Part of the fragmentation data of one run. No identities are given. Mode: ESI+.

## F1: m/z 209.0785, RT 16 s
#mz  abundance %
84.957  5.1
105.030  5.4
107.962  5.3
111.004  6.2
131.052  5.3
144.991  5.1
146.098  6.8
149.060  17.8
149.094  5.8
150.067  5.4
150.970  5.1
151.077  8.7
157.829  6.5
162.970  6.4
163.025  7.9
186.968  10.4
191.067  11.0
209.080  100.0

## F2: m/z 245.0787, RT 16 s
#mz  abundance %
84.959  10.5
85.065  11.3
105.070  12.2
107.049  10.2
111.037  11.3
113.965  11.6
124.085  26.2
131.936  11.6
143.962  19.6
148.087  11.0
169.083  16.6
181.917  13.5
187.057  17.7
199.025  19.6
209.166  11.0
210.122  11.9
222.970  10.8
245.081  100.0

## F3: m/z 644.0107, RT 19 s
#mz  abundance %
175.032  9.4
188.946  9.7
295.755  9.9
307.150  8.6
312.846  8.4
314.881  8.1
315.101  8.6
410.150  13.0
464.839  9.4
475.023  10.4
498.034  9.2
504.874  8.6
525.159  9.7
527.937  9.2
544.891  8.6
573.083  8.1
610.148  10.9
644.009  100.0

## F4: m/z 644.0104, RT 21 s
#mz  abundance %
195.138  10.8
240.924  10.8
252.907  14.1
258.002  9.2
299.198  10.2
311.177  10.2
313.211  15.4
368.843  10.5
426.887  9.5
476.956  9.8
485.931  10.2
488.969  11.7
526.848  9.8
545.086  16.3
575.201  11.7
596.783  9.8
618.291  10.8
644.016  100.0

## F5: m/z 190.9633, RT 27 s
#mz  abundance %
84.959  100.0
102.969  7.8
107.952  8.6
109.105  9.8
121.099  8.6
130.943  8.1
131.881  9.5
131.928  11.5
132.960  8.1
145.020  8.8
162.010  12.5
162.907  16.6
163.018  14.4
164.979  9.5
173.115  8.3
181.039  34.5
182.028  12.0
183.000  10.8

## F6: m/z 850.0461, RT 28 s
#mz  abundance %
129.050  10.4
143.054  9.0
210.921  9.6
258.958  9.8
350.887  9.3
392.954  9.0
393.448  10.7
521.963  9.8
582.982  9.6
638.783  8.5
675.968  15.3
677.004  13.1
683.829  8.7
684.859  10.7
774.776  9.8
808.003  100.0
808.996  9.8
810.021  13.7

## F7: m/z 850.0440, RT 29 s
#mz  abundance %
111.975  12.5
225.935  14.1
238.973  10.9
245.940  16.7
245.994  10.6
320.914  12.2
328.961  10.6
337.947  16.1
402.751  10.6
443.241  10.6
464.934  13.5
591.831  11.3
614.455  13.2
656.692  10.9
658.298  11.6
693.989  22.5
807.996  100.0
809.011  19.3

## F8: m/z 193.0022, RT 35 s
#mz  abundance %
85.963  58.2
88.956  38.8
129.038  32.6
131.932  35.7
138.063  38.8
141.971  38.8
147.083  39.8
149.941  62.2
149.974  46.9
150.014  62.2
157.025  37.8
164.939  54.1
164.985  100.0
166.979  70.4
174.990  36.7
176.982  44.9
183.020  35.7
193.000  84.7

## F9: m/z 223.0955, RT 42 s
#mz  abundance %
84.959  25.5
97.967  12.8
106.931  10.4
118.945  12.1
131.002  14.8
136.071  12.4
149.023  100.0
154.907  14.8
159.969  23.8
162.893  8.1
163.027  11.4
174.989  9.1
177.055  29.5
181.954  12.8
183.923  8.1
197.006  11.4
201.978  9.1
216.960  26.9

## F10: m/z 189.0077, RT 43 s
#mz  abundance %
84.959  100.0
86.955  11.5
90.949  10.5
102.967  15.9
108.958  10.8
116.002  10.8
121.040  10.8
125.095  13.6
130.085  11.5
134.938  13.2
141.958  35.9
157.010  13.6
159.968  22.0
160.022  10.8
163.033  30.9
173.005  16.3
181.044  24.4
184.966  12.9

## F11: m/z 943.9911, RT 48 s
#mz  abundance %
306.923  7.4
337.907  9.4
370.991  8.4
438.907  12.9
443.038  7.9
522.742  8.2
564.961  7.4
622.850  7.2
665.754  8.4
681.807  7.4
712.732  9.2
737.810  7.4
758.807  7.4
761.795  7.4
820.014  7.7
821.517  9.9
838.650  8.7
943.982  100.0

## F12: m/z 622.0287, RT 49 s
#mz  abundance %
182.966  2.6
227.919  3.8
229.925  3.0
232.924  3.0
247.928  2.6
269.938  3.2
287.945  3.9
290.928  3.5
309.962  2.8
311.947  2.6
331.954  4.4
351.959  3.1
393.968  8.0
455.992  5.0
477.995  5.2
540.005  17.1
558.019  6.9
622.028  100.0

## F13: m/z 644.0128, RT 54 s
#mz  abundance %
83.023  20.4
215.053  16.2
216.975  13.9
217.943  15.3
249.151  19.4
267.159  16.2
293.810  14.4
339.228  14.4
352.922  19.9
379.959  19.0
441.888  17.6
480.028  16.2
494.884  13.4
501.774  21.3
522.380  23.1
547.146  16.2
611.173  13.9
644.014  100.0

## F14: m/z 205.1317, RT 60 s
#mz  abundance %
84.958  100.0
98.981  13.7
120.948  12.1
125.001  11.5
133.104  13.4
137.953  11.1
138.950  11.8
145.049  13.4
146.998  11.5
156.963  14.3
162.006  12.7
163.002  16.9
163.027  34.4
163.945  14.3
181.013  48.4
181.039  20.1
181.949  21.0
205.133  25.5

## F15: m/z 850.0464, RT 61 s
#mz  abundance %
83.023  8.8
115.032  9.6
246.926  9.1
287.962  8.0
372.974  8.3
380.938  9.1
409.915  9.6
441.995  8.3
460.943  9.4
461.877  10.4
466.884  10.4
523.950  9.1
560.823  12.0
579.696  9.9
649.907  8.0
685.965  13.6
806.503  10.7
808.005  100.0

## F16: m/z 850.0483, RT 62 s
#mz  abundance %
167.942  9.3
227.905  8.5
256.919  7.7
323.856  6.9
339.946  8.8
348.828  12.6
433.700  7.1
484.843  7.4
510.935  7.4
582.344  9.3
593.834  7.4
602.911  9.3
624.841  8.8
635.895  8.5
737.959  8.2
808.005  100.0
809.008  24.2
810.003  7.4

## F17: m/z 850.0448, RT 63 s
#mz  abundance %
83.021  10.2
185.037  9.9
208.963  13.3
248.923  13.0
259.949  9.3
307.986  13.3
317.010  15.2
418.896  10.5
431.326  11.1
442.775  10.8
474.929  11.5
590.651  10.2
623.846  9.6
645.009  12.4
655.964  15.5
807.881  17.7
808.001  100.0
808.994  36.5

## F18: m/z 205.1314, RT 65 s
#mz  abundance %
84.959  100.0
115.960  16.8
118.942  14.4
128.940  12.4
136.950  27.3
141.957  10.0
142.976  9.4
144.010  10.9
147.951  9.7
155.995  15.0
162.968  19.1
162.999  19.1
163.028  32.9
176.973  11.5
179.125  12.6
181.038  24.7
181.955  9.7
205.129  25.6

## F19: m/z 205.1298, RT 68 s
#mz  abundance %
84.961  100.0
85.961  14.0
114.996  13.6
118.942  15.1
120.980  12.5
134.013  14.0
136.950  42.1
141.958  17.0
144.991  28.4
145.015  18.4
155.983  21.0
161.011  13.3
162.960  15.1
163.029  28.8
163.940  19.2
171.005  17.7
181.036  27.7
205.131  24.7

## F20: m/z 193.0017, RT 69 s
#mz  abundance %
84.959  100.0
110.069  18.7
118.946  13.0
120.989  16.7
130.967  64.6
134.942  13.0
136.950  12.2
146.988  16.7
147.994  13.4
148.977  13.8
164.992  25.2
168.947  41.1
174.990  15.4
175.012  13.4
175.031  13.4
177.005  13.0
183.036  13.0
193.004  30.5

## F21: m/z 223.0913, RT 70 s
#mz  abundance %
84.963  10.3
93.032  15.5
97.966  11.3
101.948  9.7
117.968  11.9
128.937  12.9
130.967  13.2
141.959  22.3
144.998  21.3
149.021  100.0
154.930  9.0
159.967  8.7
161.943  11.0
163.036  10.6
166.981  10.6
177.055  25.5
196.915  10.0
216.944  10.0

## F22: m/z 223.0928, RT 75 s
#mz  abundance %
84.960  18.7
107.079  10.9
109.959  8.9
131.947  9.2
134.104  9.2
135.043  11.1
139.003  16.1
141.962  10.9
144.117  8.4
149.021  100.0
152.942  9.5
163.939  10.3
167.039  16.7
177.054  21.4
181.955  8.9
195.018  9.2
205.011  8.9
207.000  10.6

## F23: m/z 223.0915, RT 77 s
#mz  abundance %
97.968  9.7
120.023  10.0
121.099  8.8
129.054  11.0
130.969  7.8
141.962  17.2
145.024  7.8
149.024  100.0
159.972  8.8
160.971  7.3
177.054  18.2
180.098  9.0
180.935  8.0
182.081  11.7
193.047  10.0
198.962  8.5
202.869  7.5
223.093  15.0

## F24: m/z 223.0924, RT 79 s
#mz  abundance %
84.959  17.8
100.989  7.2
119.940  10.3
129.983  7.4
141.965  12.2
145.984  10.1
149.022  100.0
158.914  11.1
159.006  10.1
161.995  8.8
163.008  14.6
163.029  21.0
177.059  50.1
180.004  10.3
181.952  9.6
199.952  8.8
205.202  12.7
221.033  9.8

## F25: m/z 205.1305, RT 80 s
#mz  abundance %
84.959  100.0
86.950  11.7
98.987  8.9
102.965  9.2
116.949  14.1
128.948  21.2
132.978  14.4
143.962  11.0
144.994  8.3
145.085  11.7
160.995  11.4
174.101  8.9
175.042  9.2
176.985  8.9
178.120  9.5
179.000  9.5
181.038  29.8
195.018  12.0

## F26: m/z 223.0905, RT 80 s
#mz  abundance %
95.084  10.2
117.057  10.8
141.960  12.1
149.022  100.0
150.030  26.0
151.957  12.7
155.952  14.6
159.966  19.4
160.922  12.7
163.031  12.7
163.937  12.1
166.084  13.0
178.060  10.5
182.928  10.5
182.987  10.2
185.925  14.9
198.997  13.0
201.897  9.5

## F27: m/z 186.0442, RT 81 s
#mz  abundance %
84.959  100.0
96.972  23.8
113.962  16.0
114.956  15.6
116.952  13.9
116.969  26.2
120.979  14.8
125.983  16.0
130.952  18.4
139.111  22.1
144.956  14.3
144.987  20.9
150.960  14.8
159.971  34.0
163.112  13.5
166.959  13.5
181.127  15.2
181.955  24.6

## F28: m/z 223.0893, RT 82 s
#mz  abundance %
130.967  16.4
132.971  7.3
137.956  6.8
145.954  7.8
149.023  100.0
152.934  8.6
159.032  16.6
159.971  6.6
163.028  8.6
168.023  9.3
169.005  8.8
175.077  8.6
177.006  6.1
177.059  32.0
181.001  8.1
187.012  6.6
191.001  6.4
195.129  7.6

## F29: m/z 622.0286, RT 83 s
#mz  abundance %
162.963  2.9
225.994  2.6
229.921  2.6
243.935  4.2
245.942  2.1
246.921  3.6
248.928  2.2
267.937  2.1
269.936  3.6
331.953  4.1
336.950  2.2
393.982  3.1
415.972  2.9
478.004  2.2
540.001  10.9
558.016  4.6
559.005  4.0
622.032  100.0

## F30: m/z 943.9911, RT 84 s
#mz  abundance %
80.947  15.7
95.013  9.4
134.999  10.5
351.128  6.7
416.879  6.9
494.021  5.7
530.253  6.9
545.369  6.7
622.027  8.0
740.418  8.4
758.894  6.1
775.705  5.9
788.232  6.9
795.251  6.5
795.633  6.3
847.658  5.9
894.382  9.4
943.999  100.0

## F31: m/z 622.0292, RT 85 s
#mz  abundance %
125.995  2.6
167.942  2.5
221.937  2.8
227.924  3.1
228.912  3.5
229.918  2.6
244.922  3.7
245.938  3.6
267.945  2.8
269.939  5.3
274.936  2.9
287.946  3.4
290.927  3.4
331.951  5.5
475.997  4.8
540.002  11.7
558.013  6.0
622.030  100.0

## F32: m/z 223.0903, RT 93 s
#mz  abundance %
84.962  15.9
96.089  9.8
97.027  10.3
97.099  9.0
116.989  8.5
117.049  10.9
134.929  8.5
134.986  11.1
141.959  8.2
142.978  8.8
149.023  100.0
150.024  11.4
159.967  24.7
160.007  8.5
177.053  39.0
178.112  8.5
179.963  8.2
221.232  9.6

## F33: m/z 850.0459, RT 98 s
#mz  abundance %
135.004  9.5
175.985  18.2
239.200  14.0
245.939  17.5
302.821  10.9
317.945  10.5
319.928  11.9
349.967  10.2
436.932  14.7
451.121  15.8
543.955  13.0
656.017  11.6
681.677  10.9
695.196  11.2
703.946  9.5
808.004  100.0
809.055  11.6
850.040  16.5

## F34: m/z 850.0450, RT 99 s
#mz  abundance %
83.023  23.7
212.915  18.7
216.947  14.9
247.941  16.2
319.953  13.7
429.961  14.5
545.960  15.8
560.859  16.6
614.993  13.7
621.357  15.4
675.993  20.8
684.783  15.8
721.347  14.5
737.221  15.4
751.540  16.2
808.004  100.0
809.033  27.0
850.034  22.8

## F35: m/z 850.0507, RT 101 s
#mz  abundance %
118.995  9.7
215.969  10.4
241.785  10.1
250.912  12.3
295.971  10.4
304.915  14.3
317.937  16.6
405.845  11.4
411.946  11.0
441.918  12.3
492.871  10.4
579.347  11.0
674.831  10.1
724.969  13.3
794.091  10.1
808.000  100.0
809.001  12.7
810.026  15.3

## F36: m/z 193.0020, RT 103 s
#mz  abundance %
88.951  22.3
90.977  20.8
99.001  17.7
107.052  34.6
117.967  21.5
118.944  21.5
128.984  12.3
135.042  100.0
138.062  43.1
138.949  23.1
150.016  58.4
150.041  19.2
150.894  30.0
161.095  24.6
167.957  18.5
170.959  25.4
174.994  44.6

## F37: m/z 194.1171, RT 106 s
#mz  abundance %
84.966  4.9
107.050  8.9
125.000  5.5
135.045  47.1
135.945  9.1
138.070  12.2
143.972  6.9
146.935  4.5
146.994  10.5
159.974  7.3
167.097  4.0
169.959  5.8
169.978  7.3
175.119  8.2
176.037  5.3
182.917  6.0
189.052  5.6
194.119  100.0

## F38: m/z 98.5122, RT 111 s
#mz  abundance %
77.998  36.8
81.936  12.5
87.003  100.0
88.024  18.6
95.989  14.7
96.010  65.4

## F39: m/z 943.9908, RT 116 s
#mz  abundance %
80.942  18.9
83.019  16.2
143.058  16.2
274.963  14.9
324.795  14.0
361.156  16.2
368.954  16.7
378.034  12.7
408.733  11.4
429.406  14.0
489.962  21.9
491.844  11.8
556.758  15.8
625.645  14.9
640.937  13.2
656.907  12.7
754.255  13.2
943.999  100.0

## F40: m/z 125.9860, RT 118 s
#mz  abundance %
81.070  6.2
84.959  100.0
100.990  7.7
102.971  10.7

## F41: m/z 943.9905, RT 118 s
#mz  abundance %
113.020  10.1
252.831  11.0
268.890  10.4
353.909  10.4
394.895  9.7
399.786  14.3
408.919  12.0
425.763  12.7
511.829  13.0
534.809  10.4
558.226  10.7
583.709  11.4
664.736  9.4
675.177  11.4
739.530  9.7
791.200  14.6
814.036  10.4
943.992  100.0

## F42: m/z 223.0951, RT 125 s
#mz  abundance %
96.952  10.9
97.966  29.7
113.969  13.0
117.071  17.1
127.110  14.3
131.000  15.0
141.954  19.8
149.022  100.0
150.006  11.3
159.968  14.7
161.964  13.3
168.993  13.6
172.950  13.0
177.054  37.9
177.975  14.3
193.059  15.7
194.934  13.0
199.944  22.9

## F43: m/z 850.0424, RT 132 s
#mz  abundance %
83.019  17.2
185.950  16.4
227.927  15.9
233.982  12.9
391.140  12.9
411.929  13.4
451.956  19.4
458.776  15.1
563.972  14.7
564.984  14.2
593.305  16.8
666.211  13.8
670.315  13.4
739.994  13.8
807.364  14.2
807.999  100.0
809.013  28.0
818.592  29.7

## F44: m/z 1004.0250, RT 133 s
#mz  abundance %
83.020  11.0
153.052  8.7
293.814  8.1
361.214  9.6
487.072  11.6
539.473  13.4
551.213  10.2
555.296  8.7
558.494  9.3
671.372  10.8
728.610  9.6
842.022  9.9
856.791  10.5
871.034  14.2
881.099  9.3
943.990  100.0
944.995  25.6
945.752  14.0

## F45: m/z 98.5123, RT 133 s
#mz  abundance %
77.997  11.0
86.006  12.2
87.002  100.0
87.062  7.6
88.023  9.4
96.009  13.9

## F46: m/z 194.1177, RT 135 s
#mz  abundance %
93.073  6.8
97.991  8.2
98.988  6.8
100.991  17.3
107.068  9.1
113.963  19.3
117.091  8.2
128.964  10.5
134.070  10.2
135.046  17.3
135.117  6.5
149.997  6.2
151.954  10.2
154.061  8.5
158.998  10.5
162.986  8.2
173.041  11.3
194.116  100.0

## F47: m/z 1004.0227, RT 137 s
#mz  abundance %
84.910  9.1
361.841  8.0
399.362  10.4
414.819  8.8
495.893  8.0
557.740  7.7
695.766  9.9
706.702  8.3
750.320  8.5
778.836  8.8
825.241  8.8
828.878  9.1
841.386  11.7
878.895  8.8
881.676  8.5
943.990  100.0
945.015  27.7
946.001  16.8

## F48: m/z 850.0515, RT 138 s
#mz  abundance %
177.977  8.9
189.945  8.7
190.910  10.9
193.086  10.6
210.924  8.9
227.930  8.5
353.946  8.5
357.929  8.0
359.076  8.9
432.880  10.1
434.988  8.2
474.972  8.7
524.959  11.6
532.961  8.2
544.573  12.8
600.340  11.6
742.793  9.7
807.998  100.0

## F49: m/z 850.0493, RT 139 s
#mz  abundance %
141.016  16.3
166.927  16.3
209.946  14.9
212.911  13.5
299.927  14.9
317.941  20.7
357.811  13.5
363.836  16.3
418.789  20.2
431.959  14.9
449.962  18.3
525.933  16.8
530.161  15.4
555.866  15.4
574.866  13.5
716.845  15.4
807.987  100.0
808.049  27.4

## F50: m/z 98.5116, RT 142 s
#mz  abundance %
78.000  12.3
82.997  15.1
86.004  9.6
87.005  71.6
88.024  11.7
90.871  4.3
92.002  10.8
95.032  11.7
96.009  100.0

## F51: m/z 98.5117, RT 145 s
#mz  abundance %
77.998  26.4
82.999  8.4
87.004  100.0
90.947  16.0
95.013  9.4
96.010  74.1
97.009  11.0

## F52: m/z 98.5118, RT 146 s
#mz  abundance %
76.018  14.9
78.000  54.8
80.047  16.3
82.998  18.3
85.023  17.3
86.001  17.3
87.004  100.0
96.011  60.6

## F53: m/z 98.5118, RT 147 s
#mz  abundance %
76.018  11.2
77.999  12.9
78.997  9.5
87.003  100.0
88.023  8.5
92.001  16.7
96.009  40.5

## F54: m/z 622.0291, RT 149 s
#mz  abundance %
203.963  3.6
204.974  2.1
246.934  2.5
248.925  4.2
267.935  3.1
274.931  4.3
327.961  2.7
331.957  3.6
354.366  2.3
393.974  2.6
396.965  2.4
413.972  2.2
415.977  2.4
455.977  6.0
478.016  3.4
478.985  2.6
540.002  10.2
622.032  100.0

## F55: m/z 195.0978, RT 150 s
#mz  abundance %
91.055  7.0
107.051  11.5
113.964  6.6
118.950  6.1
129.981  7.3
132.085  6.1
134.962  4.6
135.044  10.3
137.094  7.3
147.972  5.1
154.124  5.7
155.959  4.5
159.085  5.5
170.981  11.4
172.991  6.7
187.924  5.7
188.882  9.7
195.097  100.0

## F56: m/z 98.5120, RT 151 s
#mz  abundance %
87.004  96.5
95.010  5.9
96.009  100.0

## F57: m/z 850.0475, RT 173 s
#mz  abundance %
147.952  13.5
190.918  12.8
191.070  12.1
293.923  12.8
307.975  12.8
328.970  13.5
336.982  14.3
350.956  15.4
367.038  11.7
410.970  15.0
486.876  12.1
487.961  15.0
574.120  17.2
671.852  13.2
675.970  20.1
700.948  12.5
740.024  12.1
807.993  100.0

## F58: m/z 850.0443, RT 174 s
#mz  abundance %
160.963  12.2
210.987  12.9
233.142  11.9
266.926  11.9
308.835  12.9
422.928  13.9
432.933  10.8
435.941  18.0
464.839  13.9
529.921  10.8
542.918  11.2
550.816  10.8
560.229  11.9
563.967  13.6
658.280  12.2
689.380  14.6
807.999  100.0
809.010  14.6

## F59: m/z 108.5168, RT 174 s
#mz  abundance %
85.025  9.4
87.004  100.0
90.902  11.1
95.011  4.7
95.036  9.6
96.009  66.1
97.007  7.7

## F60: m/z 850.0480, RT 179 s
#mz  abundance %
83.022  28.4
237.972  19.8
305.995  17.7
322.914  17.3
357.260  15.2
432.421  17.3
514.940  18.5
542.724  15.2
630.921  17.3
638.427  24.3
677.135  17.3
700.679  18.9
720.352  15.2
730.995  18.5
734.849  18.1
807.999  100.0
809.015  32.9
850.042  23.5

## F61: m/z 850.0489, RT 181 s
#mz  abundance %
182.967  14.1
196.080  13.7
227.091  15.8
310.864  13.7
320.916  15.4
439.744  15.4
492.856  14.5
509.919  15.4
512.063  13.3
517.369  13.7
536.818  14.1
548.357  19.1
661.125  13.7
670.824  14.5
721.944  13.3
732.111  14.1
808.003  100.0
809.018  18.7

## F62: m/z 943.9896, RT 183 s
#mz  abundance %
80.948  14.6
115.041  13.0
125.030  9.4
272.112  13.0
388.911  13.8
420.919  12.2
443.874  12.2
502.921  9.8
529.043  12.6
546.893  12.2
580.813  10.2
674.928  12.6
696.960  11.4
717.341  17.3
893.492  19.7
912.887  15.0
917.229  14.6
943.998  100.0

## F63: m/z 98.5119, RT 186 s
#mz  abundance %
77.999  12.7
82.997  11.3
83.057  3.8
87.005  100.0
88.023  9.7
95.009  10.5
96.009  72.5

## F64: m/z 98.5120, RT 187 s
#mz  abundance %
84.071  7.1
85.022  9.3
87.005  100.0
88.021  26.2
95.014  17.5
96.009  97.3
96.032  31.7

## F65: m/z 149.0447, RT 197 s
#mz  abundance %
88.952  15.0
126.029  11.4
130.021  13.8
131.083  8.5
133.011  44.6
136.068  17.3
145.100  5.3
149.046  100.0

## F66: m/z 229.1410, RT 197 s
#mz  abundance %
105.034  26.4
123.949  13.2
125.093  14.6
136.930  15.6
145.015  14.1
145.928  16.5
149.061  14.1
153.089  33.5
154.059  16.0
163.998  19.3
165.988  21.2
178.946  19.3
184.125  27.8
200.110  17.0
201.066  24.5
204.961  13.7
215.016  15.6
229.138  100.0

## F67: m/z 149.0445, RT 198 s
#mz  abundance %
103.006  44.7
111.045  37.2
115.002  25.5
117.003  57.5
121.017  39.4
122.962  20.2
125.958  33.0
130.023  43.6
133.013  100.0
135.010  36.2
138.967  11.7

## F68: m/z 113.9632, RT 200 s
#mz  abundance %
90.946  28.6
108.958  13.8
113.964  100.0

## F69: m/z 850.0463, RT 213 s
#mz  abundance %
175.988  11.3
236.963  11.3
259.125  10.9
263.129  12.9
319.928  10.9
338.333  11.9
401.967  10.6
450.863  12.5
451.161  10.9
456.729  13.5
582.924  12.2
651.904  11.9
668.881  11.9
678.894  11.6
808.005  100.0
808.988  16.1
843.728  13.8
850.041  26.7

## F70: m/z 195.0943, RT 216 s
#mz  abundance %
81.068  22.8
98.987  35.6
121.099  32.7
123.046  39.6
135.023  37.6
135.041  100.0
136.047  37.6
136.069  23.8
138.068  24.8
141.010  40.6
154.956  39.6
161.130  34.7
167.107  23.8
171.968  27.7
175.962  25.8
177.103  25.8
180.963  35.6
185.030  42.6

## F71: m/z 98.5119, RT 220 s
#mz  abundance %
86.005  5.2
87.005  100.0
87.027  2.0
90.950  5.3
96.010  47.9
96.035  5.2
97.009  7.2

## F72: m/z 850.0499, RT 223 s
#mz  abundance %
86.094  21.5
175.983  14.2
303.052  16.3
482.988  13.7
494.051  14.6
551.445  15.5
574.980  13.3
635.941  13.7
645.868  13.7
651.503  13.7
675.994  18.5
679.010  15.0
694.751  20.6
726.031  14.2
807.749  17.6
808.015  100.0
809.011  38.2
850.058  13.7

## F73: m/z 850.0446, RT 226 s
#mz  abundance %
83.021  23.6
191.023  11.5
238.948  11.2
248.916  11.5
278.940  10.8
318.942  12.2
499.880  10.8
504.879  11.2
524.846  14.2
563.971  24.7
611.872  18.9
675.979  12.2
705.934  11.2
714.021  16.6
725.842  15.2
761.895  13.2
808.013  100.0
808.997  24.3

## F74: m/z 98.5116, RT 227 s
#mz  abundance %
86.007  12.0
87.004  100.0
94.028  10.7
95.015  8.5
96.010  65.6

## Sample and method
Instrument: maXis 4G
Run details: run type: blank
Project: Nobel twin study blood plasma
